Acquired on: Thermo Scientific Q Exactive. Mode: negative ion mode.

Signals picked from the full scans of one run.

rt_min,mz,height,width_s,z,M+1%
1.21,148.952,5.0e5,5,-,-
1.22,303.233,1.8e7,3,1,23
1.22,281.248,1.6e7,3,1,19
1.22,301.217,6.1e6,3,1,20
1.22,299.026,4.0e6,3,-,-
1.22,241.039,2.0e6,3,-,-
1.22,380.033,7.1e5,3,-,-
1.22,300.026,7.0e5,3,-,-
1.22,269.249,5.6e5,3,-,-
1.22,585.510,5.5e5,2,1,43
1.23,255.233,4.3e7,3,1,17
1.23,279.233,1.3e7,3,1,19
1.23,225.062,6.7e6,3,1,6
1.23,253.217,1.7e6,3,1,18
1.23,144.045,1.6e6,3,1,16
1.23,454.188,1.4e6,3,1,22
1.23,225.008,1.1e6,4,-,-
1.23,451.214,8.9e5,3,1,30
1.23,315.254,8.1e5,3,1,11
1.23,226.061,6.8e5,3,-,-
1.23,277.217,5.7e5,2,-,-
1.23,241.217,4.9e5,3,-,-
1.24,270.207,4.3e6,2,1,15
1.24,293.176,2.3e6,2,1,17
1.24,554.346,1.5e6,3,1,30
1.24,297.243,1.1e6,2,1,15
1.24,582.377,1.1e6,3,-,-
1.24,172.991,1.1e6,3,-,-
1.24,602.346,8.0e5,3,1,27
1.24,269.212,7.7e5,2,-,-
1.24,269.139,6.4e5,2,-,-
1.24,227.202,6.2e5,3,-,-
1.24,244.137,6.1e5,2,-,-
1.24,253.144,6.1e5,2,-,-
1.24,239.129,5.1e5,3,-,-
1.24,271.228,4.8e5,2,-,-
1.24,295.228,4.7e5,2,-,-
1.25,242.176,6.0e6,3,1,12
1.25,155.874,1.3e6,3,-,-
1.25,514.284,5.9e5,5,1,27
1.26,179.918,6.3e5,4,-,-
1.27,236.971,2.3e6,20,1,6
1.28,178.880,6.4e6,6,1,2
1.28,201.025,1.1e6,15,1,6
1.28,174.992,7.7e5,11,-,-
1.30,146.908,9.2e6,6,1,2
1.30,112.986,8.2e6,21,1,3
1.30,217.003,6.3e6,14,1,7
1.30,234.976,5.7e6,20,-,-
1.30,314.946,1.1e6,12,1,6
1.31,114.936,4.7e5,8,-,-
1.47,119.035,2.4e7,93,1,5
1.54,232.859,5.3e5,4,-,-
1.55,126.905,2.5e6,25,-,-
1.65,248.023,8.5e5,16,1,9
1.65,143.991,5.8e5,39,-,-
1.66,119.017,5.3e5,29,-,-
1.68,85.999,1.6e7,28,1,1
1.77,146.966,5.2e6,38,-,-
1.80,106.041,5.4e5,3,-,-
1.82,389.291,8.1e5,13,-,-
1.88,209.949,2.4e6,5,1,12
1.88,247.892,1.5e6,6,-,-
1.88,106.041,9.8e5,2,-,-
1.88,181.135,9.6e5,18,-,-
1.88,244.897,9.5e5,5,-,-
1.88,205.160,5.1e5,6,1,14
1.88,325.184,5.0e5,9,1,16
1.88,137.024,4.7e5,8,-,-
1.89,283.264,3.0e7,4,1,19
1.89,243.899,2.8e7,6,1,0
1.89,105.989,6.6e6,90,-,-
1.89,269.248,1.4e6,3,1,18
1.89,281.248,1.3e6,5,1,19
1.89,200.050,8.7e5,4,1,6
1.89,241.156,7.7e5,18,1,13
1.89,124.984,6.5e5,8,-,-
1.89,311.169,5.7e5,9,1,17
1.89,299.201,5.5e5,5,1,22
1.89,211.134,5.3e5,10,1,11
1.89,235.181,5.2e5,7,1,14
1.89,343.285,5.1e5,3,1,17
1.90,255.233,4.9e7,3,1,17
1.90,241.217,1.3e6,3,1,16
1.90,315.254,1.1e6,3,1,12
1.90,265.075,7.7e5,3,1,9
1.91,227.202,1.7e6,3,1,13
1.91,430.390,1.5e6,2,1,22
1.91,297.243,1.2e6,3,1,16
1.91,248.023,8.9e5,8,1,8
1.91,402.359,8.2e5,2,1,20
1.91,356.171,6.3e5,2,1,15
1.92,95.025,4.3e6,3,1,4
1.92,293.176,4.1e6,2,1,18
1.92,554.346,3.4e6,3,1,24
1.92,157.123,2.4e6,3,1,8
1.92,199.170,2.0e6,3,1,13
1.92,129.056,1.8e6,3,1,6
1.92,582.377,1.8e6,3,1,29
1.92,602.346,1.3e6,3,-,-
1.92,269.212,1.0e6,2,1,16
1.92,270.207,8.4e5,3,1,14
1.92,253.144,8.1e5,3,-,-
1.92,171.139,7.8e5,4,1,9
1.92,578.346,7.6e5,3,1,28
1.92,224.166,7.6e5,3,-,-
1.92,202.091,6.9e5,2,-,-
1.92,143.108,6.6e5,6,1,9
1.92,110.976,6.2e5,8,-,-
1.92,171.012,6.1e5,2,-,-
1.92,271.228,4.8e5,3,-,-
1.92,580.362,4.7e5,3,1,33
1.93,83.036,5.3e6,4,1,3
1.93,146.032,1.8e6,4,-,-
1.93,143.057,6.6e5,3,-,-
1.94,512.268,9.0e5,4,1,25
1.94,133.992,5.3e5,4,-,-
1.95,514.284,2.5e6,5,1,25
1.98,83.025,1.8e6,41,-,-
1.98,248.997,1.4e6,4,1,9
1.99,242.176,1.1e6,8,1,13
2.05,217.003,1.0e6,47,-,-
2.08,80.917,3.8e6,8,-,-
2.08,78.919,3.3e6,8,-,-
2.08,140.919,1.4e6,8,-,-
2.08,142.917,1.4e6,8,-,-
2.08,169.849,5.4e5,13,-,-
2.08,222.765,5.2e5,10,-,-
2.14,165.078,5.1e5,10,1,8
2.23,146.966,5.8e6,37,-,-
2.30,123.989,4.7e5,35,-,-
2.39,254.015,1.4e6,16,-,-
2.39,253.031,5.9e5,16,1,6
2.40,168.066,7.3e6,15,1,9
2.41,150.056,1.1e6,15,1,8
2.44,166.051,5.6e5,17,1,9
2.46,87.009,3.3e6,16,1,4
2.51,71.013,2.3e6,15,1,4
2.51,126.905,4.9e5,9,-,-
2.52,243.899,5.4e6,31,-,-
2.52,245.894,2.0e6,31,-,-
2.52,187.861,5.5e5,5,-,-
2.53,123.902,1.0e6,23,-,-
2.53,125.900,4.7e5,21,1,17
2.53,216.880,1.7e6,5,-,-
2.53,167.837,6.3e5,3,-,-
2.53,134.865,6.1e5,11,-,-
2.53,218.876,4.8e5,5,-,-
2.54,132.868,1.1e6,10,-,-
2.54,169.833,4.8e5,7,-,-
2.55,197.808,6.5e6,5,1,2
2.55,195.811,5.2e6,5,-,-
2.56,209.949,1.7e7,3,1,13
2.56,96.970,6.2e6,7,1,1
2.56,189.861,3.2e6,4,-,-
2.56,226.996,2.8e6,4,1,7
2.56,160.842,2.6e6,7,1,2
2.56,134.895,2.5e6,5,-,-
2.56,142.998,2.5e6,8,1,6
2.56,208.986,1.9e6,8,1,7
2.56,191.858,1.8e6,3,-,-
2.56,226.012,1.2e6,4,1,9
2.56,193.854,8.7e5,4,1,4
2.56,136.892,8.0e5,5,-,-
2.56,119.947,7.5e5,8,-,-
2.56,164.836,6.7e5,8,-,-
2.56,166.836,6.6e5,2,-,-
2.56,201.802,6.3e5,5,-,-
2.56,153.869,6.1e5,5,-,-
2.56,143.868,5.4e5,5,-,-
2.57,182.930,3.8e6,5,1,13
2.57,329.085,5.2e5,8,1,10
2.59,164.839,7.0e6,5,-,-
2.59,162.842,5.3e6,5,-,-
2.59,166.835,3.4e6,4,-,-
2.59,302.066,2.3e6,5,1,10
2.59,279.039,1.9e6,5,1,9
2.59,168.832,8.8e5,5,-,-
2.60,155.911,6.3e5,6,1,15
2.94,70.946,5.4e6,12,-,-
2.94,140.976,4.6e6,12,-,-
2.94,142.973,4.6e6,12,-,-
2.94,72.943,4.5e6,13,-,-
2.94,195.976,4.2e6,12,-,-
2.94,87.973,2.3e6,12,-,-
2.94,144.970,1.5e6,12,-,-
2.94,74.940,8.7e5,13,-,-
2.94,123.949,7.5e5,12,-,-
2.94,125.946,7.3e5,13,-,-
2.94,248.979,7.0e5,10,-,-
2.94,199.970,4.8e5,12,-,-
2.94,250.976,4.7e5,10,-,-
2.95,193.979,3.2e6,12,-,-
2.95,197.973,2.1e6,12,-,-
2.95,89.970,1.7e6,11,-,-
2.95,329.483,8.3e5,11,-,-
2.95,301.983,7.3e5,10,-,-
2.95,328.484,6.6e5,11,-,-
2.95,330.481,6.4e5,11,-,-
2.95,303.980,5.8e5,10,-,-
2.95,462.990,5.8e5,12,-,-
2.95,356.983,5.4e5,10,-,-
2.95,108.920,5.0e5,11,-,-
2.95,354.986,4.9e5,10,-,-
2.95,355.984,4.9e5,10,-,-
3.03,144.012,5.8e5,8,-,-
3.05,100.023,7.3e5,9,-,-
3.06,101.024,1.7e6,11,1,5
3.07,116.973,4.7e5,16,-,-
3.09,166.835,1.8e6,3,-,-
3.12,155.911,4.8e5,7,-,-
3.13,182.930,1.9e6,7,1,12
3.13,132.012,6.2e5,11,1,6
3.14,164.839,8.2e6,5,-,-
3.14,162.842,6.0e6,5,-,-
3.14,166.835,4.7e6,3,-,-
3.14,168.832,1.1e6,5,-,-
3.14,94.965,5.1e5,15,-,-
3.14,189.861,1.8e6,5,-,-
3.14,92.928,1.4e6,15,-,-
3.14,94.925,1.0e6,14,-,-
3.14,191.858,9.4e5,4,-,-
3.15,209.949,4.5e6,7,1,11
3.15,216.981,2.5e6,5,1,7
3.16,134.895,2.7e6,8,-,-
3.16,136.892,8.4e5,8,-,-
3.16,226.012,5.0e5,9,-,-
3.17,96.970,5.7e6,11,1,1
3.17,160.842,3.0e6,9,1,3
3.17,226.996,1.2e6,7,1,6
3.17,164.836,9.2e5,9,1,17
3.17,142.998,8.5e5,12,1,5
3.17,153.869,6.2e5,11,-,-
3.17,167.836,6.1e5,7,-,-
3.17,208.986,5.7e5,12,1,7
3.17,169.834,5.2e5,7,-,-
3.19,197.808,5.9e6,8,1,2
3.19,195.811,4.9e6,8,-,-
3.19,201.802,6.6e5,8,-,-
3.21,132.868,1.4e6,48,-,-
3.21,119.947,9.5e5,28,-,-
3.21,134.865,7.4e5,55,-,-
3.26,203.082,4.9e6,12,1,12
3.27,164.072,3.3e7,10,1,10
3.27,125.900,8.5e5,61,-,-
3.27,125.899,5.5e5,62,-,-
3.28,147.045,9.0e5,11,1,10
3.28,126.905,5.2e5,27,-,-
3.29,123.902,2.1e6,61,-,-
3.30,112.986,2.0e6,119,-,-
3.30,217.003,7.5e5,62,1,7
3.34,141.017,1.2e7,63,-,-
3.43,234.976,1.1e6,62,-,-
3.52,103.040,1.3e7,12,1,5
3.52,92.034,8.4e5,12,-,-
3.53,89.024,2.0e7,14,1,3
3.55,118.005,1.1e6,173,-,-
3.55,142.020,5.7e5,62,-,-
3.59,209.949,1.4e6,27,-,-
3.64,189.040,2.9e6,9,1,7
3.68,130.040,6.1e5,8,1,7
3.68,212.090,5.2e5,32,-,-
3.72,130.039,5.7e5,6,-,-
3.73,130.135,5.5e5,9,-,-
3.74,281.099,9.4e6,11,1,10
3.74,254.080,6.6e5,10,1,13
3.75,218.103,1.4e7,10,1,10
3.85,130.040,5.1e5,4,-,-
3.87,243.899,1.1e6,25,-,-
3.90,121.030,2.7e6,192,-,-
3.93,283.264,2.1e6,39,-,-
3.93,130.135,6.5e5,8,1,7
3.98,130.087,7.7e7,42,1,7
3.98,119.017,6.7e5,49,-,-
3.99,146.966,7.7e6,56,-,-
3.99,160.061,6.9e5,9,1,7
4.00,255.233,3.1e6,106,-,-
4.00,126.905,6.2e5,46,-,-
4.02,130.051,5.3e5,8,-,-
4.03,148.044,6.6e6,14,-,-
4.03,130.135,4.8e5,5,-,-
4.04,130.040,6.2e5,8,-,-
4.06,85.999,6.4e6,163,-,-
4.09,116.035,1.3e6,8,1,5
4.10,208.985,6.8e5,3,-,-
4.11,254.981,4.1e6,6,1,6
4.12,144.030,5.5e5,7,1,6
4.12,128.035,1.7e7,6,1,6
4.13,349.080,1.0e6,7,1,12
4.13,146.046,5.9e5,7,1,6
4.14,237.091,3.6e6,7,1,9
4.16,130.039,5.0e5,8,-,-
4.17,337.044,5.1e6,7,-,-
4.17,187.072,2.0e6,8,1,7
4.17,360.071,1.0e6,6,1,12
4.18,124.007,3.2e7,20,1,2
4.18,249.022,1.1e6,10,1,4
4.19,94.981,1.2e6,29,-,-
4.20,338.047,5.1e5,7,-,-
4.21,231.098,8.0e5,8,1,9
4.21,271.004,7.4e5,14,-,-
4.21,250.068,5.2e5,8,-,-
4.23,119.976,1.8e6,13,1,3
4.23,115.004,8.3e5,42,-,-
4.26,180.088,9.4e5,130,-,-
4.26,82.030,4.8e5,122,-,-
4.29,216.099,5.9e5,11,1,8
4.31,179.038,6.1e5,93,-,-
4.33,155.002,2.7e6,167,1,3
4.36,73.029,9.5e5,182,-,-
4.40,176.093,4.2e6,24,-,-
4.41,157.123,6.9e5,88,-,-
4.60,181.134,5.5e5,141,-,-
4.62,180.066,6.7e6,54,1,10
4.95,208.985,1.1e6,29,-,-
4.96,146.966,5.2e6,23,-,-
4.96,179.038,5.0e5,10,-,-
4.97,256.236,5.2e5,62,-,-
5.01,123.989,5.5e5,19,-,-
5.06,119.017,7.2e5,69,-,-
5.11,124.984,2.2e6,5,-,-
5.11,184.032,1.7e6,5,-,-
5.11,306.076,1.1e6,8,-,-
5.11,368.095,8.2e5,8,1,4
5.11,225.015,6.4e5,10,1,8
5.19,242.176,2.1e6,7,1,13
5.20,222.134,1.3e6,5,1,9
5.21,157.087,6.8e5,86,1,9
5.24,96.970,4.9e5,19,-,-
5.25,116.072,3.0e7,27,1,6
5.25,121.031,1.2e6,107,-,-
5.25,179.038,5.8e5,31,-,-
5.26,134.865,8.3e5,30,-,-
5.29,83.025,2.0e6,46,-,-
5.30,123.902,3.4e6,44,-,-
5.31,132.868,1.6e6,29,-,-
5.31,208.985,9.1e5,17,-,-
5.32,271.004,4.7e5,12,-,-
5.34,123.989,5.5e5,18,-,-
5.34,127.897,5.2e5,44,-,-
5.37,146.966,5.2e6,22,-,-
5.37,128.035,9.1e5,18,1,5
5.38,236.971,7.2e5,47,-,-
5.38,119.017,6.1e5,5,-,-
5.40,142.020,8.4e5,58,-,-
5.41,105.989,1.0e7,70,-,-
5.41,243.899,5.5e5,14,-,-
5.42,234.976,1.9e6,47,1,7
5.51,217.003,1.6e6,46,-,-
5.54,125.899,7.5e5,46,-,-
5.61,115.004,7.7e5,35,-,-
5.62,242.052,2.8e7,23,1,7
5.62,215.033,5.4e6,22,1,7
5.65,179.056,2.2e7,19,1,7
5.65,337.044,9.5e5,12,-,-
5.66,89.024,5.3e6,28,-,-
5.66,101.024,1.8e6,23,-,-
5.66,87.009,8.7e5,34,-,-
5.67,113.025,2.9e6,19,1,6
5.67,71.013,1.9e6,19,-,-
5.68,239.077,1.5e7,18,1,9
5.68,367.105,1.9e6,20,1,12
5.68,217.030,1.7e6,22,-,-
5.68,143.035,1.1e6,19,1,7
5.69,359.119,2.5e6,19,1,12
5.69,161.045,1.9e6,19,1,7
5.70,131.035,5.4e5,20,-,-
5.88,75.008,2.6e6,65,-,-
5.88,125.900,1.1e6,46,-,-
5.88,92.975,7.4e5,50,-,-
5.89,126.905,5.7e5,4,-,-
5.90,156.927,1.3e6,2,-,-
5.90,157.053,1.2e6,2,-,-
5.90,147.946,8.8e5,5,1,10
5.90,119.017,8.3e5,4,1,6
5.91,263.097,4.4e6,3,1,12
5.92,337.054,7.0e5,5,1,9
5.92,143.970,5.6e5,3,-,-
5.94,132.946,1.4e6,6,1,4
5.94,336.971,8.3e5,10,1,10
5.95,156.991,5.5e8,9,1,5
5.95,254.968,3.4e7,7,1,6
5.95,352.945,2.6e7,6,1,8
5.95,450.922,7.2e6,5,1,11
5.95,142.975,2.0e6,10,-,-
5.95,548.898,1.9e6,5,1,17
5.95,310.934,9.9e5,8,-,-
5.95,143.970,7.5e5,5,-,-
5.95,159.965,7.4e5,11,-,-
5.95,646.875,7.0e5,5,1,17
5.95,408.911,5.4e5,7,-,-
5.99,157.054,4.3e6,8,-,-
6.06,157.054,2.0e6,5,-,-
6.07,179.038,1.3e6,5,-,-
6.07,147.946,9.9e5,12,1,5
6.07,119.017,9.8e5,5,1,4
6.08,157.054,1.8e6,7,-,-
6.10,126.905,6.9e5,5,-,-
6.11,85.999,2.7e6,10,-,-
6.13,105.989,9.9e6,10,-,-
